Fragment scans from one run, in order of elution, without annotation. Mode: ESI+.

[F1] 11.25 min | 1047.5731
56.050 | 15; 70.064 | 21; 86.095 | 100; 98.063 | 15; 102.057 | 17; 104.052 | 18; 183.150 | 18; 189.124 | 20; 211.143 | 12; 212.148 | 18;
217.136 | 15; 247.130 | 14; 318.170 | 12; 344.179 | 12; 409.242 | 12; 440.217 | 13; 948.467 | 11; 960.247 | 11; 991.037 | 14; 993.112 | 26;
1036.144 | 13; 1047.578 | 82

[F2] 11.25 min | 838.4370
86.096 | 8; 169.134 | 4; 183.150 | 5; 227.105 | 5; 227.175 | 5; 344.183 | 7; 360.191 | 6; 365.218 | 8; 457.207 | 4; 546.230 | 5;
577.295 | 6; 611.281 | 5; 617.352 | 4; 715.335 | 4; 793.419 | 19; 794.420 | 9; 821.411 | 100; 822.415 | 26; 823.413 | 16

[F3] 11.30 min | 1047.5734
70.064 | 30; 84.043 | 14; 86.096 | 72; 102.056 | 13; 104.054 | 24; 126.057 | 16; 129.105 | 21; 159.093 | 13; 189.124 | 28; 268.174 | 12;
329.222 | 15; 537.261 | 12; 537.309 | 12; 574.792 | 12; 584.327 | 14; 770.048 | 11; 999.541 | 11; 1017.278 | 12; 1033.968 | 16; 1034.136 | 14;
1044.485 | 14; 1047.572 | 100

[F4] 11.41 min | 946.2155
86.096 | 100; 101.069 | 20; 136.075 | 32; 170.093 | 20; 183.147 | 18; 217.084 | 19; 226.154 | 26; 245.111 | 17; 325.223 | 23; 488.221 | 17;
640.350 | 19; 661.359 | 20; 672.386 | 30; 760.812 | 20; 767.254 | 17; 792.752 | 18; 805.844 | 28; 806.239 | 17; 880.668 | 21; 893.246 | 37;
925.168 | 29; 926.082 | 23

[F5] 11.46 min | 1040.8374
86.096 | 100; 115.086 | 16; 129.101 | 38; 201.119 | 18; 228.136 | 24; 229.091 | 25; 314.119 | 16; 325.224 | 28; 331.148 | 19; 375.138 | 19;
493.926 | 17; 667.158 | 16; 760.626 | 16; 769.190 | 16; 769.409 | 19; 771.468 | 19; 785.909 | 15; 791.472 | 16; 909.147 | 17; 918.029 | 20;
936.899 | 19; 985.473 | 15

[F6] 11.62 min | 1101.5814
70.064 | 100; 84.046 | 19; 86.098 | 17; 136.075 | 33; 155.083 | 40; 169.130 | 16; 188.067 | 20; 225.064 | 15; 253.081 | 15; 255.149 | 18;
353.219 | 17; 360.185 | 18; 404.196 | 23; 433.245 | 19; 530.258 | 21; 532.310 | 22; 594.323 | 18; 601.332 | 17; 797.411 | 23; 873.951 | 19;
956.094 | 19; 1101.585 | 65

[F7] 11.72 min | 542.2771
70.064 | 100; 71.069 | 7; 87.100 | 5; 115.089 | 6; 118.066 | 5; 136.077 | 21; 155.081 | 10; 158.059 | 5; 165.002 | 5; 167.080 | 6;
195.078 | 9; 202.127 | 5; 217.133 | 6; 218.141 | 5; 268.107 | 6; 280.031 | 5; 337.227 | 6; 346.676 | 5; 408.694 | 5; 437.208 | 12;
438.214 | 5; 460.000 | 5

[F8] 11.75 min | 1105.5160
70.064 | 50; 86.097 | 21; 110.072 | 24; 171.111 | 17; 227.100 | 21; 244.131 | 23; 359.209 | 32; 366.219 | 17; 393.207 | 23; 501.244 | 17;
527.214 | 19; 527.290 | 29; 603.325 | 26; 626.219 | 16; 634.758 | 17; 771.404 | 23; 787.404 | 16; 807.442 | 16; 865.454 | 25; 873.086 | 16;
1033.539 | 16; 1105.519 | 100

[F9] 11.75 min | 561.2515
70.064 | 15; 72.081 | 19; 155.051 | 20; 217.091 | 14; 226.114 | 17; 234.095 | 11; 251.117 | 12; 257.129 | 12; 272.136 | 14; 316.102 | 12;
372.672 | 12; 385.215 | 13; 409.141 | 12; 422.009 | 14; 423.202 | 16; 430.181 | 14; 455.159 | 12; 496.210 | 15; 498.726 | 12; 505.210 | 12;
525.762 | 20; 561.252 | 100

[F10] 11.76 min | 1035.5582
195.116 | 20; 212.104 | 15; 245.115 | 57; 296.197 | 18; 355.164 | 22; 373.172 | 30; 427.268 | 20; 497.761 | 18; 583.320 | 33; 620.347 | 22;
638.347 | 21; 718.972 | 15; 744.437 | 27; 827.421 | 100; 828.421 | 16; 930.012 | 20; 930.509 | 20; 933.521 | 21; 934.541 | 27; 1028.142 | 23;
1032.596 | 15; 1035.549 | 20

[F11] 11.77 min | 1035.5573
86.096 | 16; 148.061 | 11; 197.129 | 13; 245.113 | 100; 246.109 | 10; 296.201 | 13; 308.200 | 13; 342.182 | 11; 410.242 | 23; 455.267 | 27;
486.273 | 17; 537.307 | 17; 583.326 | 38; 638.346 | 26; 808.458 | 11; 827.430 | 26; 828.425 | 19; 930.008 | 28; 930.507 | 26; 931.012 | 15;
933.532 | 12; 1035.558 | 10

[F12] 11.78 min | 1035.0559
70.064 | 41; 86.097 | 15; 120.082 | 25; 231.097 | 14; 245.114 | 100; 246.114 | 22; 409.240 | 20; 496.308 | 15; 583.325 | 35; 584.326 | 20;
638.346 | 32; 827.418 | 42; 828.426 | 26; 834.460 | 20; 926.490 | 15; 930.014 | 20; 930.499 | 20; 930.528 | 23; 931.009 | 24; 934.528 | 16;
1032.589 | 25; 1035.057 | 23

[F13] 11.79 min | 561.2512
70.064 | 15; 99.082 | 12; 120.083 | 12; 138.057 | 11; 190.138 | 11; 212.091 | 12; 259.123 | 14; 326.079 | 11; 339.149 | 10; 340.141 | 12;
343.115 | 11; 359.666 | 14; 371.679 | 13; 383.175 | 11; 466.675 | 10; 498.723 | 11; 511.711 | 12; 525.258 | 19; 526.260 | 10; 547.258 | 19;
553.273 | 11; 561.249 | 100

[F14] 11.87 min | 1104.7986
86.095 | 68; 101.070 | 30; 129.103 | 17; 131.116 | 27; 172.115 | 26; 173.131 | 20; 177.089 | 36; 217.137 | 100; 219.135 | 26; 243.136 | 28;
245.135 | 20; 373.207 | 21; 386.256 | 17; 443.198 | 19; 638.296 | 19; 665.830 | 20; 706.013 | 17; 802.857 | 20; 926.483 | 20; 1089.901 | 18;
1102.783 | 17; 1104.793 | 42

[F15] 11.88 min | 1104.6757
70.064 | 22; 74.059 | 22; 86.096 | 100; 101.069 | 17; 159.075 | 15; 169.135 | 21; 172.116 | 37; 197.133 | 20; 214.158 | 26; 215.139 | 19;
215.158 | 15; 217.138 | 52; 242.150 | 15; 373.208 | 19; 560.226 | 17; 590.792 | 19; 685.369 | 15; 929.813 | 15; 948.434 | 19; 1083.072 | 16;
1098.813 | 16; 1104.684 | 33

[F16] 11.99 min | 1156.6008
69.070 | 14; 86.096 | 100; 101.074 | 14; 129.104 | 34; 136.075 | 14; 143.121 | 17; 199.069 | 14; 204.134 | 25; 205.130 | 13; 219.113 | 38;
227.103 | 20; 318.225 | 16; 401.217 | 14; 527.277 | 13; 582.286 | 16; 603.338 | 15; 814.538 | 19; 889.824 | 14; 1028.282 | 17; 1037.292 | 14;
1081.242 | 14; 1106.414 | 13

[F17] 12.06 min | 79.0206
46.993 | 5; 61.010 | 17; 62.018 | 4; 63.997 | 100; 79.021 | 57

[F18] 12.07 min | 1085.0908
213.088 | 24; 217.138 | 25; 245.129 | 21; 284.157 | 18; 312.156 | 27; 337.220 | 40; 344.179 | 83; 365.216 | 22; 519.292 | 22; 572.273 | 21;
573.284 | 19; 577.266 | 19; 577.301 | 18; 601.302 | 19; 638.350 | 28; 926.491 | 49; 935.547 | 19; 979.540 | 30; 980.048 | 50; 1032.596 | 27;
1083.538 | 100; 1085.094 | 49

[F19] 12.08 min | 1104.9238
84.044 | 35; 86.096 | 73; 101.073 | 39; 104.054 | 48; 143.087 | 39; 169.133 | 39; 197.131 | 54; 201.091 | 57; 216.139 | 36; 217.141 | 44;
284.200 | 33; 410.251 | 35; 454.225 | 43; 528.299 | 40; 666.830 | 35; 789.883 | 43; 818.390 | 36; 1008.905 | 35; 1016.136 | 33; 1023.163 | 32;
1095.583 | 100; 1096.595 | 35

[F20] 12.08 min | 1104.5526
72.080 | 46; 84.044 | 63; 86.101 | 38; 102.054 | 33; 104.054 | 100; 129.064 | 37; 129.103 | 33; 131.118 | 35; 143.118 | 35; 217.136 | 42;
245.130 | 75; 579.307 | 37; 615.312 | 41; 639.786 | 32; 680.356 | 33; 812.651 | 33; 818.952 | 50; 915.509 | 33; 950.486 | 38; 991.535 | 34;
1002.678 | 43; 1104.549 | 37

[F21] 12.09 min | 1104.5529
55.054 | 62; 90.055 | 66; 130.106 | 56; 193.080 | 52; 197.126 | 58; 213.163 | 52; 217.136 | 54; 243.133 | 56; 261.176 | 69; 315.175 | 70;
326.184 | 69; 345.137 | 52; 373.216 | 68; 400.225 | 58; 518.280 | 55; 821.420 | 83; 982.533 | 59; 991.537 | 52; 1017.132 | 55; 1025.887 | 56;
1096.091 | 100; 1104.560 | 90

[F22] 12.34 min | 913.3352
343.083 | 13; 369.064 | 35; 370.064 | 10; 468.167 | 100; 469.171 | 30; 470.171 | 5

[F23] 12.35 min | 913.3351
343.084 | 9; 369.063 | 47; 370.064 | 10; 468.167 | 100; 469.171 | 17

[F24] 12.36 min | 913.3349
343.084 | 12; 369.063 | 60; 370.067 | 7; 468.168 | 100; 469.170 | 27

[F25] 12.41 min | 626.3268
70.065 | 100; 71.066 | 5; 86.096 | 7; 91.030 | 8; 116.072 | 24; 118.039 | 9; 132.051 | 6; 160.051 | 10; 170.026 | 5; 183.150 | 27;
188.046 | 66; 189.046 | 7; 206.057 | 13; 211.146 | 40; 212.147 | 8; 229.156 | 6; 273.134 | 14; 301.129 | 16; 326.211 | 13; 398.175 | 9;
490.149 | 6; 491.159 | 5

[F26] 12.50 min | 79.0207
61.011 | 14; 63.997 | 100; 79.021 | 50

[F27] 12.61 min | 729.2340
56.964 | 29; 70.063 | 8; 70.980 | 29; 193.034 | 12; 195.049 | 17; 209.025 | 8; 221.027 | 13; 223.043 | 26; 225.057 | 13; 239.039 | 9;
241.055 | 26; 242.064 | 8; 269.049 | 10; 275.067 | 33; 287.061 | 10; 326.953 | 10; 499.140 | 100; 500.146 | 45; 501.141 | 17; 517.155 | 37;
518.158 | 19; 557.236 | 10

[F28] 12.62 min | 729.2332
56.964 | 9; 70.980 | 38; 134.074 | 8; 193.038 | 11; 194.035 | 8; 197.032 | 8; 197.046 | 11; 211.042 | 8; 221.024 | 17; 223.043 | 33;
225.059 | 20; 239.039 | 17; 240.040 | 9; 241.058 | 10; 242.025 | 10; 269.050 | 21; 275.063 | 34; 376.037 | 8; 499.143 | 100; 500.145 | 41;
517.151 | 43; 518.155 | 26

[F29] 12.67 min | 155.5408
55.016 | 10; 67.934 | 7; 69.074 | 12; 72.941 | 10; 72.986 | 27; 73.006 | 10; 75.020 | 13; 78.045 | 10; 79.021 | 11; 89.040 | 8;
92.058 | 8; 103.054 | 11; 115.055 | 100; 123.024 | 7; 128.063 | 13; 129.075 | 8; 130.047 | 12; 141.071 | 9; 149.949 | 10; 151.053 | 7;
152.063 | 15; 153.070 | 15

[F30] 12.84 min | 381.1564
70.064 | 16; 77.038 | 45; 86.097 | 13; 105.034 | 100; 106.036 | 6; 130.022 | 5; 163.054 | 5; 167.062 | 12; 194.078 | 5; 198.987 | 9;
226.152 | 9; 231.129 | 18; 232.128 | 5; 254.952 | 7; 265.111 | 6; 267.086 | 5; 280.144 | 6; 295.109 | 8; 315.191 | 7; 327.944 | 9;
365.353 | 6; 381.152 | 14

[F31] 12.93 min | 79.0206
59.976 | 5; 61.010 | 18; 62.018 | 16; 62.990 | 9; 63.997 | 100; 79.021 | 37

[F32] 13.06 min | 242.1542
115.055 | 2; 145.052 | 2; 154.066 | 4; 156.081 | 4; 159.068 | 12; 167.073 | 4; 168.081 | 5; 172.077 | 6; 183.068 | 7; 184.076 | 43;
185.082 | 16; 186.093 | 4; 242.154 | 100

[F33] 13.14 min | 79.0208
45.986 | 16; 46.994 | 28; 47.966 | 9; 48.974 | 12; 58.987 | 8; 61.010 | 13; 62.008 | 5; 62.019 | 8; 62.989 | 10; 63.998 | 100;
67.992 | 14; 77.001 | 11; 79.021 | 23

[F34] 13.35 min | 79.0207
46.994 | 9; 48.973 | 8; 61.012 | 13; 62.018 | 5; 63.998 | 100; 79.022 | 37

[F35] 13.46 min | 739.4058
70.064 | 90; 71.061 | 10; 86.097 | 21; 130.064 | 14; 141.151 | 10; 144.078 | 19; 160.051 | 10; 183.154 | 15; 184.144 | 10; 188.045 | 65;
189.048 | 13; 189.169 | 11; 211.147 | 10; 229.154 | 100; 230.161 | 19; 273.129 | 10; 288.823 | 9; 301.130 | 30; 398.182 | 13; 439.287 | 17;
519.232 | 11; 564.771 | 9

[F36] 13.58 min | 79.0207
46.994 | 14; 48.973 | 25; 50.972 | 12; 62.018 | 8; 62.989 | 10; 63.997 | 100; 77.038 | 6; 79.021 | 40

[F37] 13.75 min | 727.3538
70.064 | 19; 111.076 | 8; 116.071 | 32; 128.083 | 5; 132.054 | 6; 158.965 | 5; 183.149 | 25; 184.155 | 7; 211.144 | 100; 212.144 | 10;
230.157 | 7; 231.118 | 9; 261.077 | 86; 262.080 | 15; 298.145 | 5; 326.208 | 29; 327.213 | 8; 374.165 | 36; 375.167 | 12; 402.155 | 40;
403.161 | 6; 461.819 | 6

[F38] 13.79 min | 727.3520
70.064 | 35; 71.067 | 6; 80.947 | 6; 86.097 | 6; 116.071 | 8; 117.072 | 8; 118.042 | 5; 146.033 | 9; 187.061 | 5; 207.077 | 7;
211.144 | 25; 216.099 | 6; 224.060 | 6; 233.081 | 11; 261.077 | 100; 262.082 | 11; 279.088 | 7; 326.210 | 16; 374.158 | 23; 375.168 | 8;
402.157 | 24; 403.156 | 7

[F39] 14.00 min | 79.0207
45.986 | 8; 46.993 | 8; 47.997 | 8; 62.989 | 17; 63.997 | 100; 64.583 | 6; 77.038 | 10; 79.020 | 14

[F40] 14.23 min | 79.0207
46.996 | 10; 61.010 | 18; 62.018 | 8; 62.990 | 8; 63.997 | 100; 65.479 | 9; 67.992 | 5; 79.021 | 78

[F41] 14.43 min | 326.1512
94.066 | 6; 98.984 | 31; 140.049 | 58; 141.046 | 6; 166.053 | 20; 167.061 | 100; 168.063 | 9; 186.074 | 8; 193.084 | 5; 195.055 | 26;
195.073 | 5; 213.070 | 8; 221.066 | 6; 262.131 | 6; 262.220 | 7; 265.885 | 6; 280.145 | 50; 281.148 | 13

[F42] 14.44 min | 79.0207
45.986 | 14; 46.996 | 9; 61.011 | 8; 62.018 | 4; 62.989 | 8; 63.998 | 100; 79.021 | 85

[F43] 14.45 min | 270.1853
84.092 | 6; 86.098 | 6; 96.046 | 6; 111.083 | 6; 129.069 | 7; 140.080 | 6; 145.052 | 12; 157.088 | 6; 159.071 | 21; 160.074 | 8;
166.065 | 10; 168.080 | 19; 172.076 | 15; 183.069 | 14; 184.075 | 43; 185.082 | 21; 196.074 | 6; 197.082 | 6; 197.114 | 7; 200.108 | 9;
214.070 | 7; 270.185 | 100

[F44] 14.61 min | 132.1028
69.069 | 15; 86.096 | 100; 87.099 | 12; 96.054 | 5

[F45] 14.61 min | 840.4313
70.064 | 29; 86.094 | 10; 146.032 | 12; 171.979 | 8; 174.028 | 7; 183.150 | 20; 207.079 | 7; 211.145 | 11; 229.154 | 74; 256.905 | 7;
261.076 | 100; 262.080 | 12; 289.070 | 11; 294.936 | 7; 374.159 | 32; 375.165 | 12; 402.155 | 29; 439.289 | 12; 499.210 | 12; 598.293 | 7;
632.797 | 9; 638.199 | 12

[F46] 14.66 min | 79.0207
46.995 | 5; 51.476 | 5; 61.010 | 10; 62.016 | 5; 62.990 | 6; 63.997 | 100; 64.975 | 5; 79.021 | 42

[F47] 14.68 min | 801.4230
70.064 | 99; 86.095 | 12; 99.043 | 17; 105.033 | 28; 110.071 | 13; 137.055 | 13; 146.062 | 14; 175.034 | 16; 213.158 | 16; 222.068 | 12;
229.156 | 100; 230.154 | 12; 233.910 | 13; 235.107 | 12; 250.060 | 76; 279.093 | 14; 335.152 | 12; 336.143 | 12; 363.148 | 25; 439.296 | 12;
573.283 | 13; 635.659 | 13

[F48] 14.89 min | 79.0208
61.010 | 8; 62.018 | 7; 63.997 | 100; 79.020 | 25

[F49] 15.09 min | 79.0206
60.480 | 5; 61.011 | 13; 62.018 | 12; 62.988 | 4; 63.998 | 100; 64.969 | 4; 65.478 | 12; 79.021 | 55

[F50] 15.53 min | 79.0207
45.985 | 6; 48.973 | 10; 61.010 | 17; 62.018 | 10; 62.989 | 14; 63.997 | 100; 64.999 | 9; 65.477 | 9; 79.022 | 30

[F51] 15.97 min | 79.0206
46.995 | 6; 48.975 | 4; 60.973 | 5; 61.010 | 4; 62.018 | 6; 62.991 | 11; 63.997 | 100; 64.054 | 4; 64.995 | 5; 65.478 | 17;
79.021 | 66

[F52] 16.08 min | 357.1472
73.045 | 12; 80.948 | 8; 82.943 | 9; 86.048 | 17; 90.976 | 11; 91.053 | 20; 99.082 | 10; 109.101 | 12; 148.059 | 13; 197.085 | 8;
238.078 | 14; 282.001 | 7; 288.989 | 13; 291.994 | 8; 357.148 | 100

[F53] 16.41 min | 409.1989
80.948 | 13; 83.049 | 14; 84.080 | 100; 105.044 | 6; 136.930 | 9; 137.005 | 6; 139.080 | 10; 156.068 | 15; 156.955 | 11; 175.075 | 7;
181.098 | 6; 194.115 | 5; 197.114 | 14; 224.913 | 5; 254.974 | 12; 292.852 | 7; 348.332 | 9; 394.173 | 9; 409.204 | 41

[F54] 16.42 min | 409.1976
82.945 | 7; 84.080 | 29; 89.063 | 9; 135.122 | 6; 147.085 | 5; 156.956 | 7; 157.984 | 6; 160.087 | 6; 169.158 | 9; 195.125 | 11;
204.040 | 5; 214.914 | 10; 215.140 | 8; 251.150 | 3; 265.212 | 14; 272.987 | 8; 310.148 | 10; 342.100 | 8; 352.162 | 5; 394.177 | 4;
409.199 | 100

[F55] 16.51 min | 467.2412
59.049 | 7; 120.082 | 4; 131.087 | 5; 135.006 | 3; 135.118 | 5; 154.057 | 5; 155.010 | 9; 156.955 | 7; 159.116 | 5; 169.022 | 9;
216.920 | 4; 226.954 | 3; 230.052 | 4; 237.224 | 6; 237.992 | 7; 286.164 | 6; 311.259 | 5; 338.259 | 4; 357.144 | 4; 449.230 | 7;
450.228 | 12; 467.243 | 100

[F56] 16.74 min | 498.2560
62.981 | 15; 84.042 | 11; 90.976 | 14; 98.985 | 11; 99.013 | 11; 110.074 | 13; 123.055 | 11; 124.940 | 20; 136.060 | 11; 141.129 | 15;
158.982 | 13; 167.981 | 25; 186.007 | 11; 199.093 | 11; 226.953 | 17; 307.286 | 15; 312.053 | 11; 437.204 | 60; 438.210 | 14; 439.225 | 11;
455.229 | 12; 498.257 | 100

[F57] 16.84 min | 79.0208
46.994 | 32; 48.976 | 11; 56.964 | 10; 61.010 | 11; 62.017 | 11; 62.989 | 16; 63.997 | 100; 65.003 | 9; 79.022 | 42

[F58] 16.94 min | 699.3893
71.011 | 7; 90.976 | 14; 124.938 | 7; 133.086 | 8; 156.963 | 6; 169.977 | 5; 218.942 | 5; 226.951 | 6; 315.105 | 10; 330.909 | 7;
407.275 | 17; 409.283 | 7; 412.178 | 5; 428.904 | 5; 503.256 | 7; 509.930 | 6; 516.808 | 9; 553.341 | 6; 554.335 | 5; 645.747 | 6;
697.322 | 9; 699.388 | 100

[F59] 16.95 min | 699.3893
83.048 | 5; 149.098 | 4; 158.968 | 5; 219.136 | 5; 284.869 | 3; 315.106 | 6; 316.316 | 3; 354.808 | 3; 382.183 | 3; 407.281 | 9;
446.216 | 4; 495.345 | 5; 503.247 | 10; 505.251 | 3; 550.818 | 4; 553.335 | 6; 689.184 | 3; 699.388 | 100

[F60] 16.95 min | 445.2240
57.068 | 12; 59.049 | 19; 86.095 | 11; 123.006 | 16; 159.012 | 8; 189.128 | 12; 202.962 | 100; 220.974 | 43; 222.974 | 8; 235.129 | 11;
373.752 | 6; 443.330 | 12

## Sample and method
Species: Pseudomonas aeruginosa
MS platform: timsTOF Pro
This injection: extract: methanol; medium: LB medium; method: reversed-phase C18 LC-MS, ESI positive, timsTOF Pro; time: grown to OD600 about 2; material: bacterial cell pellet; strain: isolate CH4591
Dataset: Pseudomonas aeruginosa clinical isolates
